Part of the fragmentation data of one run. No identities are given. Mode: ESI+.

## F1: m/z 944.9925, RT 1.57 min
82.9444 95
90.9761 64
269.0311 68
335.2500 79
347.2533 65
600.7590 52
601.4218 64
638.3269 75
674.7199 49
692.6770 65
709.0639 64
718.9810 70
744.1736 69
945.0054 100

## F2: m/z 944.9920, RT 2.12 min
207.1448 19
273.0531 17
482.1884 23
485.7655 14
555.8437 15
633.5105 14
634.9822 20
661.3266 20
678.8054 15
714.0963 23
755.7469 16
761.3530 22
935.3034 14
944.9960 100

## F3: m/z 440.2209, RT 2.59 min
106.0647 11
189.0875 22
212.1005 11
233.0704 100
270.1495 11
272.1570 10
286.1362 20
304.1807 10
318.9405 10
332.1816 13
355.1767 11
412.0169 11
415.7981 10
430.6541 14

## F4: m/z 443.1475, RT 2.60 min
100.0717 12
112.0489 19
152.0902 11
181.0634 11
212.0919 11
215.0141 11
218.0415 11
228.1713 14
233.0694 100
234.0686 40
235.0764 13
250.1198 20
255.9186 12
326.9133 12

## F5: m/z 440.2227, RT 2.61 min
142.1034 9
155.0856 9
189.0880 13
233.0665 100
249.7836 9
270.0917 9
270.1525 14
285.1904 10
286.1394 20
287.1845 10
289.8992 9
340.6765 11
341.1941 10
345.6845 11

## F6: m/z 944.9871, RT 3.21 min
134.0275 56
211.0943 61
244.0830 68
379.2046 59
482.6553 82
548.9524 54
554.8597 57
569.8919 76
684.4358 67
686.0905 100
700.7044 54
718.9325 70
744.5261 75
944.9893 86

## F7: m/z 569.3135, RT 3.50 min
106.0361 13
150.9866 19
176.1200 14
213.1211 15
231.9310 11
273.7104 19
293.2562 14
323.9621 13
373.3439 13
384.8850 14
408.9644 13
413.1072 15
486.2124 12
569.3165 100

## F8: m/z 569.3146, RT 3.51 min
87.0473 14
111.0391 16
115.9625 14
155.0858 14
212.0832 15
217.1208 14
299.1438 14
302.1769 17
395.4822 15
409.1202 14
441.2816 16
451.8560 15
541.3782 13
569.3131 100

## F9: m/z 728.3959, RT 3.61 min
120.0784 11
150.0185 10
211.1388 10
217.1385 10
246.1340 11
250.1137 9
342.1826 10
371.1937 100
372.1968 19
401.0797 9
427.2784 10
507.8910 10
541.7993 10
728.3917 21

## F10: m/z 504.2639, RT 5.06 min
218.1237 8
253.1470 7
265.1419 12
269.1323 8
371.1809 9
383.0155 9
388.9514 8
397.1958 8
424.2842 10
468.2402 9
479.2771 9
486.2523 8
487.2664 9
504.2631 100

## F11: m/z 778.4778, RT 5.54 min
181.1170 3
186.0917 4
203.1476 4
212.8337 3
260.1642 100
261.1660 18
262.1692 11
349.2641 4
405.1906 4
431.2761 5
498.7353 3
507.2013 3
519.3289 6
551.2185 4

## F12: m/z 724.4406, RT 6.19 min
108.0517 7
263.1689 7
308.1638 9
308.2239 14
309.2148 8
310.1068 9
420.1878 6
422.9304 7
437.1948 100
438.1949 22
439.1948 9
453.1711 22
579.5203 8
665.3819 7

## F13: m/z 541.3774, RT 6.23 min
270.1854 76
271.1889 20
272.2012 100
273.2052 16

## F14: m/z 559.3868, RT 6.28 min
162.0211 6
270.1844 22
270.2781 6
271.1874 6
272.2008 89
272.2654 6
273.2041 21
273.2568 6
274.1710 7
288.1953 100
289.2003 14
290.2052 8
325.0973 5
372.8409 5

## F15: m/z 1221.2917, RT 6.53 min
121.0956 14
281.9202 12
282.2809 93
283.2820 32
293.2187 13
300.2905 100
301.2920 17
302.3392 14
314.1239 11
365.1099 12
622.7694 12
646.1203 15
812.3429 16
859.9768 12

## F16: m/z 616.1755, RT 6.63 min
297.3175 12
301.1766 14
315.2136 12
319.9532 13
383.1749 12
383.3033 14
393.1179 12
409.0447 13
423.2325 13
428.8205 17
557.1678 34
571.2263 12
614.1838 15
616.1778 100

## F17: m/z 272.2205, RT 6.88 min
84.9606 12
129.0532 11
146.0603 28
147.0694 16
158.1506 11
159.0664 15
175.0618 100
176.0628 11
184.0754 33
186.0547 39
188.0692 32
189.0750 14
202.0837 17
234.1128 11

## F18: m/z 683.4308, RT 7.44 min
164.9271 17
179.1401 13
239.0904 15
293.2461 16
301.1384 17
371.1623 16
372.1926 14
403.3560 19
405.2856 22
407.1976 14
416.7393 14
577.3667 14
583.1701 15
683.4327 100

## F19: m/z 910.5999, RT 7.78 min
162.0770 69
167.0724 11
198.8725 15
212.0950 13
306.8634 23
310.2153 12
339.2919 12
343.2242 13
370.1440 12
405.2548 12
577.5182 100
578.5206 38
579.5349 19
696.3710 11

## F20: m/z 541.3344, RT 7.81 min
211.1348 15
225.1465 17
247.0924 15
248.9457 14
261.1637 15
293.2121 15
301.1346 17
327.2299 15
343.2205 14
357.1867 30
371.2034 46
395.2800 18
476.2142 16
541.3315 100

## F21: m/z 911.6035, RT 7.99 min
162.0789 9
163.0779 7
164.0838 7
171.1315 11
283.0230 7
327.1257 7
379.1741 8
381.2659 7
553.3358 100
554.3389 30
555.3402 15
569.2712 7
577.5135 48
578.5235 24

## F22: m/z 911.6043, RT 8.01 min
162.0759 5
171.1397 3
313.2704 5
381.2611 3
385.3010 3
553.3344 100
554.3395 26
555.3443 7
577.5192 11
578.5272 8
579.5181 4

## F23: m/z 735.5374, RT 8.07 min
153.1276 4
171.1366 4
184.0726 12
211.1295 7
376.2484 3
377.2675 8
378.2681 5
379.2602 3
381.2618 100
382.2654 28
383.2632 7

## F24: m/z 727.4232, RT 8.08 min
315.1049 22
327.2370 7
335.2145 8
347.2620 9
373.2173 10
377.2650 32
401.2693 13
413.2487 7
435.3125 25
436.3106 14
531.2820 7
581.3569 21
589.5245 7
727.4211 100

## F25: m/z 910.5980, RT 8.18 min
162.0768 29
183.0349 11
313.2798 12
340.2827 10
377.2661 20
555.3482 24
556.3445 15
557.3607 14
560.5093 16
577.5197 100
577.9786 10
578.5193 40
579.5302 13
910.6041 22

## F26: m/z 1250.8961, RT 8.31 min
282.1675 8
427.2828 6
483.1670 6
548.1523 8
555.3562 15
556.3525 15
577.5178 85
578.5234 22
579.5759 6
581.5539 6
718.5364 100
719.5358 39
720.5541 10
722.5408 6

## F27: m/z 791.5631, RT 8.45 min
111.1188 12
184.0721 34
227.2028 12
321.2383 17
385.2793 12
405.2668 13
406.3113 12
407.2782 100
408.2772 29
423.3201 12
434.3669 16
476.8914 14
605.5480 42
606.5558 19

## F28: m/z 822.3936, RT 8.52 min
162.9067 14
184.0736 40
353.2660 17
354.2628 29
371.1812 11
373.2300 12
405.2981 22
419.3186 13
495.2912 13
577.5224 11
581.3655 12
633.5815 11
820.3959 20
822.3948 100

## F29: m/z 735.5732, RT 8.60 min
184.0731 36
373.2596 4
375.2853 5
377.2638 7
378.2668 3
378.3050 4
379.1314 3
379.2813 100
380.2838 21
381.2855 5
403.2779 4
405.2588 3
732.0560 3

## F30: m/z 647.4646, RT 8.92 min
168.1532 12
245.2337 9
261.1638 13
264.2658 17
281.1312 10
308.2334 9
333.3351 9
335.1412 15
335.2176 72
335.2530 10
336.2269 21
376.2821 11
449.3416 11
647.4698 100

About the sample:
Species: Pseudomonas aeruginosa
Acquired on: maXis
Strain: PA14
Treatment: bicarbonate
Title: Bicarbonate and Pseudomonas 3D
Keywords: 3D Microbial culture
